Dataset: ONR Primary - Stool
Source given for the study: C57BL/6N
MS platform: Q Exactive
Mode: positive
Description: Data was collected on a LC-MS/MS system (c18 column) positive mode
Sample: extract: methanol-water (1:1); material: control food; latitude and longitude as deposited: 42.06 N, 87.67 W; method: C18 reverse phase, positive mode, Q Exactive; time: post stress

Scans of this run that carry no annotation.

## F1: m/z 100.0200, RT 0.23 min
'58.954' '100' | '58.998' '86' | '59.955' '6' | '59.999' '5' | '77.008' '69' | '78.009' '4' | '82.014' '87' | '83.014' '4' | '84.081' '4' | '95.019' '13'

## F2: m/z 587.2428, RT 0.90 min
'84.081' '5' | '118.066' '4' | '146.060' '25' | '188.071' '100' | '189.073' '7' | '205.097' '31'

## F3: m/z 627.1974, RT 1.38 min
'56.965' '8' | '86.096' '7' | '222.044' '59' | '240.054' '26' | '315.063' '4' | '333.075' '58' | '351.086' '100' | '352.088' '7' | '369.107' '7' | '498.151' '7'

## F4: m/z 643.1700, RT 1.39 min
'120.081' '100' | '166.086' '94' | '277.118' '24' | '287.048' '10' | '295.099' '7' | '295.127' '51' | '303.043' '31' | '304.049' '10' | '331.037' '13' | '349.049' '53'

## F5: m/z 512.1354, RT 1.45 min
'84.080' '6' | '98.097' '6' | '112.111' '10' | '116.993' '6' | '129.138' '7' | '244.273' '6' | '347.095' '19' | '457.855' '6' | '499.488' '6' | '512.138' '100'

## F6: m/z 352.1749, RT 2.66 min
'91.054' '14' | '136.062' '34' | '145.028' '18' | '147.044' '15' | '162.055' '100' | '173.060' '29' | '177.054' '77' | '190.050' '22' | '306.169' '39' | '352.172' '57'

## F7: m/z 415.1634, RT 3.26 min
'171.033' '2' | '181.049' '7' | '209.048' '3' | '227.059' '32' | '245.069' '100' | '246.073' '5' | '263.080' '48' | '264.083' '3' | '268.085' '3' | '415.163' '25'

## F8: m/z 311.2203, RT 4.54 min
'81.070' '49' | '93.070' '40' | '95.085' '40' | '107.085' '42' | '111.080' '41' | '121.101' '34' | '125.096' '38' | '275.200' '68' | '293.210' '45' | '311.218' '100'

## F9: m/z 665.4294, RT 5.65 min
'255.090' '10' | '259.085' '16' | '267.090' '10' | '269.105' '23' | '285.100' '11' | '351.184' '32' | '353.200' '100' | '354.202' '9' | '369.195' '44' | '371.210' '14'

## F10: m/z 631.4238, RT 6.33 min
'317.178' '42' | '318.181' '3' | '335.189' '100' | '336.192' '9' | '353.200' '21' | '358.205' '4'

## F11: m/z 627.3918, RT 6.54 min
'239.094' '3' | '253.110' '3' | '269.104' '3' | '329.841' '2' | '333.173' '51' | '351.184' '100' | '352.189' '10' | '369.195' '20' | '374.199' '4' | '627.389' '4'

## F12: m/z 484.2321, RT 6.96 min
'81.070' '3' | '97.101' '3' | '165.091' '9' | '189.091' '10' | '191.106' '3' | '207.101' '100' | '208.105' '8' | '231.103' '19' | '249.112' '31' | '250.115' '3'

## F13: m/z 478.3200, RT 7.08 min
'81.070' '4' | '85.874' '4' | '95.085' '4' | '109.101' '4' | '246.042' '4' | '265.786' '4' | '319.222' '4' | '388.331' '4' | '434.261' '5' | '478.320' '100'

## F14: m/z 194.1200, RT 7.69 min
'58.066' '20' | '71.952' '6' | '107.049' '2' | '111.968' '15' | '112.967' '6' | '129.979' '7' | '130.988' '4' | '135.044' '68' | '148.977' '6' | '194.117' '100'

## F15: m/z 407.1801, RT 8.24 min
'62.982' '21' | '241.043' '4' | '269.039' '74' | '407.179' '100'

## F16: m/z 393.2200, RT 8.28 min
'72.937' '4' | '255.023' '27' | '307.134' '18' | '309.150' '26' | '311.166' '19' | '327.162' '13' | '329.177' '100' | '330.179' '11' | '347.188' '39' | '352.193' '4'

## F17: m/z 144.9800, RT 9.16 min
'62.929' '19' | '103.955' '9' | '121.966' '100' | '144.982' '5'

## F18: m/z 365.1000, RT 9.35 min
'93.088' '7' | '185.042' '41' | '203.052' '94' | '365.103' '100'

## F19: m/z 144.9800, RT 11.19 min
'62.929' '20' | '103.955' '9' | '120.965' '2' | '121.966' '100' | '144.982' '5'

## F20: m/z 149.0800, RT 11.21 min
'64.028' '3' | '89.986' '4' | '108.055' '8' | '126.066' '6' | '149.083' '100'

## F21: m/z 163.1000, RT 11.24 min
'122.071' '17' | '123.079' '6' | '137.007' '4' | '153.131' '4' | '163.098' '100'

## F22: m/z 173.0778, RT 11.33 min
'54.076' '4' | '169.872' '6' | '173.079' '100'

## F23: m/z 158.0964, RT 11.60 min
'90.976' '5' | '102.091' '7' | '117.959' '3' | '158.096' '100'

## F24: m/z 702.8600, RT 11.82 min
'90.976' '48' | '158.964' '65' | '222.282' '5' | '226.951' '100' | '298.859' '5' | '362.924' '8' | '658.419' '5'
